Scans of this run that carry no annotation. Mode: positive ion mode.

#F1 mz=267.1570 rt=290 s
STRONG [> 25 %]: [153.1276, 251.1993, 249.1850, 109.1012, 195.0990, 161.0975, 249.1486, 251.0914, 225.0273, 91.0491, 167.1273, 208.1394]
WEAK [≤ 25 %]: [261.0979]

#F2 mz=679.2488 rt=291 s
STRONG [> 25 %]: [365.1390, 337.0904, 366.1333]
WEAK [≤ 25 %]: [365.0890, 335.2118, 336.2160, 367.1370, 261.1087, 433.2264, 338.1800, 383.1639, 393.2027, 288.3268, 388.2073, 133.0690, 337.2438, 432.1922, 677.4092, 363.1283, 221.1189, 199.0898, 338.1119, 298.2743, 677.3112, 431.2023, 597.9155, 211.1461, 356.1903]

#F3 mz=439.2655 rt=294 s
STRONG [> 25 %]: [172.1316, 305.2421, 423.2707, 399.1879, 225.1213, 259.0535, 437.1722, 437.2623, 197.1018, 227.1666, 231.0546, 335.1715, 311.1640, 261.2107, 331.1193, 109.1030, 150.1355, 339.2140, 208.2229, 403.2006, 169.0922, 423.2261, 127.1138, 437.2088, 265.9754, 175.0959, 189.1173, 207.1633]

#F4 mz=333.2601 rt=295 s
STRONG [> 25 %]: [149.0591, 171.0967, 279.2119]
WEAK [≤ 25 %]: [297.2442, 137.1321, 105.0295, 99.0833, 151.0396, 189.0801, 313.2169, 123.1218, 280.2271, 183.1570, 234.2336, 155.1032, 97.0649, 296.1953, 227.1878, 111.0812, 121.1033, 249.0507, 166.1265, 203.1303, 317.1178, 175.0838, 179.0640, 259.2106, 279.1320]

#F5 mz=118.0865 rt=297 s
STRONG [> 25 %]: [118.0868]
WEAK [≤ 25 %]: [117.5387, 118.3621, 118.5789, 118.2704, 118.1395]

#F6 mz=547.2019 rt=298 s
STRONG [> 25 %]: [337.1044]
WEAK [≤ 25 %]: [338.1022, 545.3373, 233.0821, 133.0526, 339.1143, 178.1548, 241.1678, 275.1323, 276.1538, 203.1169, 545.2854, 184.0676, 444.2345, 465.3234, 305.2523, 389.2283, 291.1819, 335.1901, 512.2736, 544.2990, 531.2336, 111.0461, 227.1226, 353.1807, 251.1336, 295.0783, 397.2141]

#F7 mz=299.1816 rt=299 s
STRONG [> 25 %]: [107.0495, 126.1199, 233.2302, 93.0628, 279.1993, 279.2327, 234.2303, 258.2518, 195.0445, 282.2006, 257.1022, 123.0667, 165.0510]
WEAK [≤ 25 %]: [262.2268, 183.1434, 257.2470, 121.0658, 197.0087, 155.1444, 143.1124, 189.1638, 121.1007, 245.2098, 169.1550, 297.2357, 105.0580, 190.1595, 263.1934]

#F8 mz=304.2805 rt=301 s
STRONG [> 25 %]: [304.2825]
WEAK [≤ 25 %]: [165.0857, 286.2588, 268.2610, 149.0912, 183.1092, 269.2871, 215.0631, 286.1087, 199.0678, 287.1955, 256.0094, 259.0529, 287.2577, 245.0710, 287.1428, 191.1417, 240.0690, 280.1687, 250.2171, 89.0268, 268.2251, 240.2341]

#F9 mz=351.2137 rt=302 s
STRONG [> 25 %]: [349.2050, 349.1694, 151.0953, 110.0697, 316.2039]
WEAK [≤ 25 %]: [173.1030, 265.0282, 136.1187, 221.1154, 179.0885, 233.1192, 307.2109, 335.1917, 265.1841, 305.1361, 332.2063, 246.1646, 335.2126, 111.0822, 219.0414, 335.8385, 317.2180, 349.1173]

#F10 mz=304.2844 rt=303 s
STRONG [> 25 %]: [286.2104, 125.1292, 269.1091, 257.2458, 278.1765, 107.0858, 135.1200, 246.0635, 286.2876, 288.2649, 268.2362, 239.1804, 283.0301, 181.1994]

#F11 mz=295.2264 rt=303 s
STRONG [> 25 %]: [277.1934, 277.2203, 167.1039, 279.2162, 279.1949, 161.1296, 153.0936, 181.1160, 261.1819, 151.1039, 95.0855, 195.1017, 279.2404]
WEAK [≤ 25 %]: [169.0884, 174.1255, 278.2238, 207.1413, 209.0790, 151.1575, 237.1101, 175.1475, 193.1043, 133.1003, 185.1370, 165.1067, 251.2319, 293.1679, 121.1029]

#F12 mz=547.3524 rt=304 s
STRONG [> 25 %]: [337.1068, 338.1110]
WEAK [≤ 25 %]: [545.3117, 233.0715, 545.3527, 387.2422, 267.1690, 153.0954, 245.1419, 529.3267, 544.3361, 359.2467, 303.0549, 133.1052, 359.1906, 151.0405, 361.2438, 317.1920, 265.1527, 335.2106, 226.1476, 249.1711, 189.1174, 309.2090, 317.1526, 407.0719, 409.1881, 335.1386]

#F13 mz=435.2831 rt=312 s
STRONG [> 25 %]: [119.0825, 121.0400, 282.1401, 433.2046, 417.2097, 265.1334, 417.2616, 355.1121, 267.1826, 136.0858, 245.1556, 418.2739, 95.0484, 120.0850, 165.1149, 219.0919, 322.1604, 269.2910, 159.1004, 161.1272, 261.1079, 263.0776, 201.1370, 222.1053, 225.0960, 245.1316, 345.2419, 399.2817]

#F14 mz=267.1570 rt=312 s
STRONG [> 25 %]: [267.1547]
WEAK [≤ 25 %]: [183.1342, 191.1781, 252.1283, 221.1968, 173.1363, 249.1947, 210.1239, 125.1008, 156.9403, 209.0961, 265.1325, 223.1822, 251.1866, 165.1001]

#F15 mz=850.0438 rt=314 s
STRONG [> 25 %]: [808.0016, 850.0432, 675.9780, 807.9078, 809.0046]
WEAK [≤ 25 %]: [236.9708, 563.9480, 259.9554, 299.9291, 433.0560, 451.9550, 807.7285, 187.1165, 325.0923, 255.9333, 477.2839, 166.0569, 353.2216, 319.8668, 848.5264, 109.0687, 167.0936, 297.1244, 435.2399, 447.3150, 243.1420, 310.1682, 795.4791]

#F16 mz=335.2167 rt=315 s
STRONG [> 25 %]: [335.2164]
WEAK [≤ 25 %]: [149.0605, 197.1878, 315.1900, 210.0892, 333.1964, 86.1052, 127.1097, 231.1015, 280.2123, 141.1268, 289.1486, 127.0749, 277.2169, 282.1985, 211.0479, 240.1534, 263.0805, 313.1924, 232.0991, 255.1234, 279.2229, 333.1591, 261.2257, 127.8407, 248.0871, 239.1492, 80.9509]

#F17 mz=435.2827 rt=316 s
STRONG [> 25 %]: [435.2833]
WEAK [≤ 25 %]: [433.2594, 417.2762, 418.2725, 417.2334, 341.1293, 91.0495, 109.0562, 178.1268, 418.2334, 123.0461, 227.1468, 303.2039, 264.0862, 331.1956, 163.0724, 209.1513, 269.1696, 111.0818, 365.0895, 121.0356, 296.2163, 364.0889, 265.1878, 335.1290, 151.0199, 260.1750, 177.1282]

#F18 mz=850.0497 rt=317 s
STRONG [> 25 %]: [807.9860, 850.0388]
WEAK [≤ 25 %]: [809.0032, 810.0087, 807.8991, 655.9749, 227.9287, 319.9294, 523.9524, 299.9249, 555.3143, 260.9993, 675.9929, 675.9524, 410.9684, 585.2816, 426.3532, 246.9198, 291.1603, 491.3016, 564.2142, 243.1934, 369.2016, 451.9525, 539.3082, 125.0613, 211.1214, 319.8792]

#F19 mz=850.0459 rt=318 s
STRONG [> 25 %]: [807.9921, 850.0573, 675.9794]
WEAK [≤ 25 %]: [809.0181, 807.8638, 808.8978, 318.3084, 299.9227, 543.9568, 807.7289, 348.9777, 227.9254, 245.9347, 348.2501, 369.9571, 149.0944, 665.1288, 263.1680, 292.7473, 293.1766, 254.9598, 245.0956, 349.9714, 736.2383, 269.9208, 430.2221, 675.9277, 847.5820]

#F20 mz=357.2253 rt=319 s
STRONG [> 25 %]: [163.0761, 355.2741, 179.0588, 357.2228, 175.0967, 157.0821, 208.1764, 354.9593, 169.1241, 96.8612, 155.1071, 287.1797, 223.1644, 338.2141, 282.2068, 305.0928]
WEAK [≤ 25 %]: [149.0240, 159.1124, 201.0744, 292.1827, 339.2206, 291.0655, 342.1451, 105.0321, 99.0445, 355.1126, 355.1999, 183.1481]

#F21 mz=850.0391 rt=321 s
STRONG [> 25 %]: [807.9925, 850.0370, 809.0062]
WEAK [≤ 25 %]: [675.9628, 808.9693, 245.9309, 319.9443, 533.2716, 227.9377, 537.2978, 563.9587, 417.2502, 471.9587, 431.9404, 265.1460, 405.2352, 416.2173, 182.0807, 807.8807, 451.9483, 254.9616, 133.0875, 807.7769, 159.1124, 255.1378, 407.2178, 535.2896, 575.1804]

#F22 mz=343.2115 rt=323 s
STRONG [> 25 %]: [163.0765, 308.2941]
WEAK [≤ 25 %]: [325.2063, 326.3074, 95.0823, 325.1873, 309.2895, 278.2878, 164.0698, 109.1046, 105.0239, 105.0366, 227.1274, 228.0891, 155.1069, 327.2724, 179.0761, 189.1019, 309.2362, 91.0550, 143.1088, 308.1874, 178.9923, 215.0116, 123.1240, 280.3120, 163.0034, 290.2416]

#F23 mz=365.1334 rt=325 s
STRONG [> 25 %]: [237.0925, 347.3155, 163.1204, 345.1966, 363.1630, 137.0933, 184.0061, 363.2183, 192.1006, 121.1041, 363.1010, 127.1408, 349.2839, 259.1697, 347.2469, 107.0214, 125.0957, 209.1584, 230.1701, 195.1691, 323.2148, 280.0091, 299.1910, 278.1000, 291.1908, 327.1995, 267.1702, 289.2409]

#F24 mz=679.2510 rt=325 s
STRONG [> 25 %]: [365.1314, 337.1035]
WEAK [≤ 25 %]: [366.1453, 338.1039, 367.2082, 362.3160, 365.2292, 339.1168, 367.1138, 337.0090, 181.0901, 261.1617, 263.1816, 365.2025, 149.0561, 365.0584, 167.0731, 369.1886, 361.1687, 363.2338, 265.2462, 480.3358, 296.0808, 127.0721, 227.1298, 341.1806, 344.3062, 677.3254]

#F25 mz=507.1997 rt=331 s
STRONG [> 25 %]: [507.1964]
WEAK [≤ 25 %]: [505.2680, 505.3248, 127.0825, 239.1324, 143.1093, 195.1194, 487.2120, 193.0860, 164.0830, 163.1110, 123.0428, 167.1328, 197.0753, 293.2163, 207.1774, 211.1181, 447.2175, 227.1286, 267.2140, 327.2448, 140.0691, 393.2617, 409.3067, 471.3265, 491.3481, 245.1643, 99.0435]

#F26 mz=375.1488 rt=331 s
STRONG [> 25 %]: [149.0611, 315.1248]
WEAK [≤ 25 %]: [279.2245, 373.2175, 213.1694, 105.0366, 357.2128, 118.0907, 342.1481, 297.2435, 359.1372, 173.1208, 235.1735, 233.0835, 333.2800, 172.1132, 211.1170, 355.3209, 267.1665, 152.1092, 167.1432, 159.0394, 121.0629, 150.0623, 358.1350, 333.1985, 201.1471, 314.2971]

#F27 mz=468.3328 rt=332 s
STRONG [> 25 %]: [468.3271, 97.1069, 233.0735, 279.1406, 184.1129, 155.0647, 277.2059, 123.1210, 452.3141, 245.1724, 172.1300, 179.1899, 291.2196, 433.2918, 105.0303]
WEAK [≤ 25 %]: [100.1063, 451.3092, 357.1513, 423.1940, 291.1980, 323.2413, 191.1465, 239.1200, 247.0876, 195.1024, 315.2257, 449.3187, 255.1139]

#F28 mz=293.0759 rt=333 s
STRONG [> 25 %]: [293.0730, 291.1943]
WEAK [≤ 25 %]: [213.1594, 223.1292, 275.1980, 105.0432, 149.0611, 249.1890, 95.0462, 263.0775, 165.1253, 154.1376, 251.1687, 216.1712, 259.2342, 267.0541, 290.8026, 206.7610, 291.1197, 197.0087, 273.2263, 266.2210, 255.1580]

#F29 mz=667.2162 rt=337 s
STRONG [> 25 %]: [337.1045, 338.1110]
WEAK [≤ 25 %]: [215.0567, 365.1283, 335.2116, 664.3339, 125.0654, 338.0588, 151.1177, 665.3907, 437.2322, 159.1164, 373.2296, 215.1349, 353.0792, 351.1307, 423.2647, 143.1072, 183.1024, 438.0990, 235.1367, 351.2376, 649.3947, 258.1558, 336.2055, 355.1238, 492.3293, 577.2402]

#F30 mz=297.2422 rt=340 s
STRONG [> 25 %]: [279.2258, 295.2238]
WEAK [≤ 25 %]: [280.2353, 295.1924, 261.2118, 281.2472, 109.0970, 137.1335, 85.1046, 95.0771, 135.1203, 149.1359, 183.1321, 161.1236, 165.1188, 295.7057, 237.1443, 97.0962, 235.1820, 163.0838, 190.9782, 279.1617, 233.2351, 105.0339, 107.0830, 153.0942, 259.0291, 179.1326]

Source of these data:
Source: Homo sapiens
Instrument: maXis
Study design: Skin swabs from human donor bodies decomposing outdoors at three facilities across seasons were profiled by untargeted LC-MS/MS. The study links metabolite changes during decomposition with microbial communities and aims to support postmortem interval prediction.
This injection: clinical group: deceased; material: skin swab; treatment: decomposition of donor body outdoors; method: reverse phase C18, positive ESI, maXis II; extract: 80% methanol
Dataset: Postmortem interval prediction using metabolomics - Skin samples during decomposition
